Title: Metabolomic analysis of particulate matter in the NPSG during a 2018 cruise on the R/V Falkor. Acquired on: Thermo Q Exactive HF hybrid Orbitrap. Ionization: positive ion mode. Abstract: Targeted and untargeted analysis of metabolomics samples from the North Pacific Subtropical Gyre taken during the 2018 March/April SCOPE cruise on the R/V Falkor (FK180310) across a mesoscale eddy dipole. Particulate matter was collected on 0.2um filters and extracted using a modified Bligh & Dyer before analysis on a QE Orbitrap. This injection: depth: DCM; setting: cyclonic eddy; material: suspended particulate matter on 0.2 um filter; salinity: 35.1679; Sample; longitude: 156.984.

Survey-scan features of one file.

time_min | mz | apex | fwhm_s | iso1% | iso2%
14.66 | 62.982 | 1.2e5 | 5 | - | -
14.66 | 140.015 | 4.4e4 | 16 | - | -
14.69 | 420.259 | 6.4e4 | 161 | - | -
14.69 | 406.244 | 5.0e4 | 98 | - | -
14.69 | 107.050 | 4.4e4 | 10 | - | -
14.69 | 418.244 | 4.4e4 | 48 | - | -
14.71 | 94.546 | 3.1e5 | 17 | - | -
14.71 | 95.050 | 7.6e4 | 8 | - | -
14.71 | 187.144 | 6.3e4 | 179 | - | -
14.71 | 184.057 | 5.4e4 | 115 | - | -
14.71 | 154.005 | 5.0e4 | 119 | - | -
14.71 | 223.987 | 5.0e4 | 9 | - | -
14.71 | 229.107 | 5.0e4 | 55 | - | -
14.71 | 390.212 | 4.4e4 | 25 | - | -
14.71 | 175.112 | 4.3e4 | 18 | - | -
14.71 | 95.546 | 4.3e4 | 26 | - | -
14.72 | 264.144 | 8.6e4 | 235 | - | -
14.72 | 179.143 | 5.1e4 | 68 | - | -
14.72 | 83.050 | 5.1e4 | 23 | - | -
14.72 | 299.149 | 4.7e4 | 22 | - | -
14.72 | 332.171 | 4.4e4 | 18 | - | -
14.72 | 227.092 | 4.3e4 | 13 | - | -
14.74 | 241.943 | 4.7e4 | 22 | - | -
14.74 | 136.022 | 4.3e4 | 10 | - | -
14.77 | 352.197 | 6.5e4 | 154 | - | -
14.77 | 335.189 | 4.6e4 | 41 | - | -
14.80 | 178.123 | 7.2e4 | 78 | - | -
14.81 | 171.149 | 1.8e5 | 605 | - | -
14.81 | 360.202 | 5.4e4 | 57 | - | -
14.81 | 350.181 | 5.1e4 | 148 | - | -
14.81 | 207.138 | 4.3e4 | 39 | - | -
14.83 | 137.060 | 4.9e4 | 47 | - | -
14.83 | 220.118 | 4.7e4 | 21 | - | -
14.83 | 271.191 | 4.5e4 | 6 | - | -
14.83 | 116.119 | 4.5e4 | 15 | - | -
14.83 | 285.030 | 4.3e4 | 16 | - | -
14.86 | 334.222 | 5.0e4 | 42 | - | -
14.86 | 192.138 | 4.3e4 | 9 | - | -
14.87 | 251.164 | 4.4e4 | 10 | - | -
14.90 | 272.149 | 4.4e4 | 11 | - | -
14.90 | 145.934 | 4.3e4 | 20 | - | -
14.92 | 94.546 | 2.8e5 | 23 | - | -
14.92 | 120.973 | 1.9e5 | 4 | - | -
14.92 | 382.244 | 6.8e4 | 168 | - | -
14.92 | 315.180 | 6.3e4 | 49 | - | -
14.92 | 184.075 | 6.2e4 | 253 | - | -
14.92 | 313.144 | 6.0e4 | 266 | - | -
14.92 | 241.004 | 5.5e4 | 20 | - | -
14.92 | 223.005 | 4.7e4 | 9 | - | -
14.92 | 226.144 | 4.6e4 | 38 | - | -
14.93 | 374.217 | 5.6e4 | 67 | - | -
14.93 | 259.118 | 4.2e4 | 43 | - | -
14.96 | 126.041 | 1.8e5 | 344 | - | -
14.96 | 214.144 | 5.4e4 | 137 | - | -
14.96 | 225.123 | 4.3e4 | 9 | - | -
14.98 | 284.967 | 4.6e4 | 6 | - | -
14.99 | 272.970 | 3.3e5 | 4 | - | -
14.99 | 126.103 | 3.0e5 | 4 | - | -
14.99 | 96.958 | 2.4e5 | 4 | - | -
14.99 | 103.087 | 1.8e5 | 5 | - | -
14.99 | 85.077 | 1.5e5 | 5 | - | -
14.99 | 281.936 | 8.3e4 | 8 | - | -
14.99 | 112.084 | 8.1e4 | 97 | - | -
14.99 | 267.977 | 7.7e4 | 5 | - | -
14.99 | 266.007 | 5.8e4 | 7 | - | -
14.99 | 115.557 | 5.8e4 | 13 | - | -
14.99 | 202.108 | 4.3e4 | 77 | - | -
15.02 | 231.123 | 5.3e4 | 11 | - | -
15.02 | 278.212 | 4.6e4 | 50 | - | -
15.04 | 174.113 | 7.3e4 | 239 | - | -
15.04 | 350.965 | 4.3e4 | 19 | - | -
15.06 | 253.180 | 4.5e4 | 46 | - | -
15.07 | 304.212 | 4.2e4 | 25 | - | -
15.09 | 225.207 | 7.0e4 | 246 | - | -
15.09 | 360.238 | 4.9e4 | 31 | - | -
15.09 | 226.107 | 4.3e4 | 19 | - | -
15.10 | 131.070 | 7.4e4 | 280 | - | -
15.10 | 95.050 | 7.0e4 | 9 | - | -
15.12 | 436.254 | 4.9e4 | 66 | - | -
15.12 | 295.191 | 4.4e4 | 15 | - | -
15.13 | 96.958 | 2.8e5 | 4 | - | -
15.13 | 272.970 | 2.2e5 | 4 | - | -
15.13 | 126.103 | 1.9e5 | 5 | - | -
15.13 | 219.990 | 1.5e5 | 7 | - | -
15.13 | 130.098 | 1.3e5 | 5 | - | -
15.13 | 140.082 | 1.1e5 | 11 | - | -
15.13 | 117.103 | 5.8e4 | 11 | - | -
15.15 | 246.134 | 5.6e4 | 205 | - | -
15.15 | 290.269 | 5.4e4 | 49 | - | -
15.15 | 127.112 | 4.7e4 | 38 | - | -
15.15 | 332.170 | 4.5e4 | 86 | - | -
15.15 | 142.123 | 4.3e4 | 13 | - | -
15.15 | 191.107 | 4.2e4 | 27 | - | -
15.18 | 251.164 | 4.8e4 | 25 | - | -
15.19 | 94.546 | 3.0e5 | 13 | - | -
15.19 | 324.202 | 9.9e4 | 229 | - | -
15.19 | 196.097 | 4.7e4 | 48 | - | -
15.21 | 124.038 | 1.7e5 | 334 | - | -
15.21 | 204.123 | 1.2e5 | 307 | - | -
15.21 | 292.139 | 5.1e4 | 45 | - | -
